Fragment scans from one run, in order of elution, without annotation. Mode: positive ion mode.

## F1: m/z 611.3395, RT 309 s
++++ [> 50 %]: 245.113
+++ [15–50 %]: 197.128 296.197 342.186 455.267 583.312
++ [4–15 %]: 120.081 167.119 169.126 201.122 217.128 246.117 343.175 355.161 393.235 395.265 427.271 584.343

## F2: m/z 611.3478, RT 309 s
++++ [> 50 %]: 245.111
+++ [15–50 %]: 169.135 197.129 296.199 342.192 583.316
++ [4–15 %]: 120.079 167.120 195.108 209.091 217.132 246.111 395.262 427.264 455.247 455.273 472.298 555.333

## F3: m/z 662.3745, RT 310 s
++++ [> 50 %]: 245.114
+++ [15–50 %]: 199.104 298.172 397.248 455.271 496.317 583.332
++ [4–15 %]: 208.104 217.132 246.109 296.201 342.191 355.168 427.249 472.289 478.304 583.262 593.356

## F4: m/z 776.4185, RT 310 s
++++ [> 50 %]: 245.112
+++ [15–50 %]: 230.114 331.163 428.218 583.339 707.416
++ [4–15 %]: 296.199 342.179 397.242 455.258 486.256 555.330 584.333 590.330 725.426 726.396 726.445 774.352

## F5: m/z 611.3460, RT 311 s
++++ [> 50 %]: 245.114
+++ [15–50 %]: 197.128 296.206 342.194 395.261 455.249 583.328
++ [4–15 %]: 86.097 169.134 217.133 229.152 246.117 295.198 342.159 358.208 456.249 492.328 493.332

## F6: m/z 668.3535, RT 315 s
++++ [> 50 %]: 622.027
+++ [15–50 %]: 623.029
++ [4–15 %]: 116.066 201.123 204.095 213.090 227.112 229.150 243.141 245.125 326.181 341.179 342.218 511.293 539.994 568.290 568.339 569.301

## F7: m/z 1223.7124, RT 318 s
++++ [> 50 %]: 926.492 1223.708
+++ [15–50 %]: 455.267 583.283 583.339 584.318 752.459 880.534 881.544 927.498 928.501 1026.579
++ [4–15 %]: 359.215 454.215 473.227 1025.535 1025.596 1221.687

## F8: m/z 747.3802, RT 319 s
++++ [> 50 %]: 233.128 261.125
+++ [15–50 %]: 234.125 372.190 376.180 469.239
++ [4–15 %]: 262.116 262.140 279.131 377.202 441.254 469.305 470.249 604.304 622.024 622.064 632.305 747.388

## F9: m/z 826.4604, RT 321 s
++++ [> 50 %]: 344.195 725.433
+++ [15–50 %]: 199.111 227.085 227.111 229.124 230.111 296.206 298.173 396.279 527.287 583.350 584.347 707.458 725.389 726.436
++ [4–15 %]: 395.263 707.428

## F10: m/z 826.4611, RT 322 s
++++ [> 50 %]: 344.185
+++ [15–50 %]: 199.104 227.104 229.120 230.113 247.128 296.197 331.164 345.181 455.276 583.330 584.325 626.354 707.422 725.430
++ [4–15 %]: 197.133 397.240 726.456

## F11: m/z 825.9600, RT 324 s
++++ [> 50 %]: 344.187
+++ [15–50 %]: 197.120 199.112 227.110 229.123 230.108 245.134 296.199 342.201 455.262 472.236 472.290 583.336 584.327 707.422 708.393 725.401 725.461

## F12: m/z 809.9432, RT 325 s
++++ [> 50 %]: 360.191
+++ [15–50 %]: 263.133 361.202 638.373
++ [4–15 %]: 169.139 171.146 195.118 200.120 215.138 227.093 245.117 308.197 325.196 344.209 505.245 620.410 622.020 743.155

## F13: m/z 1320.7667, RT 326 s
++++ [> 50 %]: 926.490 1320.761
+++ [15–50 %]: 583.334 584.315 849.524 927.486 977.577
++ [4–15 %]: 197.122 296.193 395.281 493.290 736.445 850.505 926.415 977.727 978.564 978.615 1025.567

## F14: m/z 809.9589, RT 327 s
++++ [> 50 %]: 360.194
+++ [15–50 %]: 263.140 361.192
++ [4–15 %]: 169.131 196.118 200.133 228.136 229.149 244.132 296.194 308.190 368.205 409.247 428.227 622.048 638.360 639.352 644.013

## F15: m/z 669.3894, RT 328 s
++++ [> 50 %]: 622.038
+++ [15–50 %]: 342.181 623.045
++ [4–15 %]: 197.121 201.122 227.115 245.140 344.150 344.179 393.970 455.251 539.999 540.038 540.299 568.295 623.009 624.007 667.341

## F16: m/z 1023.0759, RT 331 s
++++ [> 50 %]: 360.194
+++ [15–50 %]: 197.125 263.138 361.188 653.345 653.382
++ [4–15 %]: 263.103 296.219 340.157 362.197 380.951 453.208 453.244 459.267 635.325 636.356 638.346 760.425

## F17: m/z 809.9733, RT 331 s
++++ [> 50 %]: 360.190
+++ [15–50 %]: 263.138
++ [4–15 %]: 110.071 200.138 213.116 264.127 296.198 344.173 361.192 361.209 383.222 455.264 521.303 542.675 597.364 638.346 643.985 738.127

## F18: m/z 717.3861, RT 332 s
++++ [> 50 %]: 245.114 381.212 409.210 583.323
+++ [15–50 %]: 169.130 268.198 292.132 310.140 342.182 382.214 410.214 455.272 486.265 508.274 509.284 584.326
++ [4–15 %]: 480.281 682.392

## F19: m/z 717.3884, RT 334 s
++++ [> 50 %]: 169.129 245.108 409.202
+++ [15–50 %]: 197.124 217.130 246.111 310.143 342.174 381.203 455.261 508.273 555.337 583.320 584.323
++ [4–15 %]: 326.202 456.271 480.287 486.262

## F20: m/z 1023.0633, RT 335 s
++++ [> 50 %]: 360.188
+++ [15–50 %]: 263.140 361.204 453.241
++ [4–15 %]: 98.052 209.100 227.104 322.979 340.137 531.125 639.793 653.361 653.383 686.358 789.636 889.692 898.483 1021.542

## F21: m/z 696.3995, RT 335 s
++++ [> 50 %]: 245.117
+++ [15–50 %]: 120.082 200.140 246.115 308.192 342.186 455.262 583.328
++ [4–15 %]: 201.146 217.133 228.134 296.202 355.171 358.219 409.240 584.330 638.330 638.364

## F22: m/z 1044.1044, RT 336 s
++++ [> 50 %]: 245.114
+++ [15–50 %]: 583.320 827.440 828.436
++ [4–15 %]: 246.110 308.204 355.175 373.174 455.270 472.304 584.326 638.375 682.403 829.453 865.452 1032.632 1032.693 1033.632

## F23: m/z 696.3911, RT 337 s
++++ [> 50 %]: 200.139 245.117
+++ [15–50 %]: 120.080 155.119 195.111 228.134 342.183 455.272 583.327
++ [4–15 %]: 169.138 183.112 217.136 296.201 472.291 486.259 537.303 584.349 638.365

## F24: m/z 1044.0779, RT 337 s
++++ [> 50 %]: 245.113
+++ [15–50 %]: 583.327 827.427 828.441
++ [4–15 %]: 228.129 246.114 342.187 355.166 373.173 455.261 472.288 486.261 555.333 584.319 638.348 829.428 1032.587 1033.616

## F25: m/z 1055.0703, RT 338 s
++++ [> 50 %]: 245.110
+++ [15–50 %]: 583.329 827.428 828.432 941.020 941.506 1055.077
++ [4–15 %]: 200.147 228.137 325.186 342.190 373.162 455.257 456.255 584.330 849.405 942.015 1033.598

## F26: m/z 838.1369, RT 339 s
++++ [> 50 %]: 245.110
+++ [15–50 %]: 340.166 342.176 453.242 455.265 583.322 827.427
++ [4–15 %]: 226.118 246.114 425.268 522.259 555.327 584.316 638.361 639.364 653.353 821.398 828.414

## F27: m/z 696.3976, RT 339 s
++++ [> 50 %]: 245.113
+++ [15–50 %]: 120.075 200.140 342.188 455.285 583.317 622.049 638.364 639.363
++ [4–15 %]: 101.072 227.107 228.131 314.207 343.193 368.699 555.326 584.315 638.307

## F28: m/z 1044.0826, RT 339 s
++++ [> 50 %]: 245.111
+++ [15–50 %]: 583.325 827.418 828.441
++ [4–15 %]: 246.118 355.165 356.156 373.174 455.285 537.326 584.314 638.337 828.337 829.431 865.451 933.554 1032.568 1033.612

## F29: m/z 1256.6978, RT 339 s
++++ [> 50 %]: 245.112 583.340 653.378 827.416
+++ [15–50 %]: 148.061 246.114 584.329 654.375 828.433 1033.617
++ [4–15 %]: 356.153 373.191 455.260 584.371 635.356 682.400 1032.547 1032.645

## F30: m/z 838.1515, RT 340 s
++++ [> 50 %]: 245.116
+++ [15–50 %]: 246.115 342.184 455.269 583.323 584.330 653.372
++ [4–15 %]: 217.132 226.116 296.195 340.162 355.159 453.243 472.288 584.291 638.348 827.404 827.450

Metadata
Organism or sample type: Staphylococcus aureus
MS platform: impact
Study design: Untargeted LC-MS/MS metabolomics of Staphylococcus aureus strains grown in liquid culture in two media, CA-MHB and RPMI with 10% LB. Cultures were sampled at several time points across growth, which supports comparisons of medium and strain.
Sample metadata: strain: D712; time: 2.25 h; method: positive polarity, MS2; medium: RPMI + 10% LB
Data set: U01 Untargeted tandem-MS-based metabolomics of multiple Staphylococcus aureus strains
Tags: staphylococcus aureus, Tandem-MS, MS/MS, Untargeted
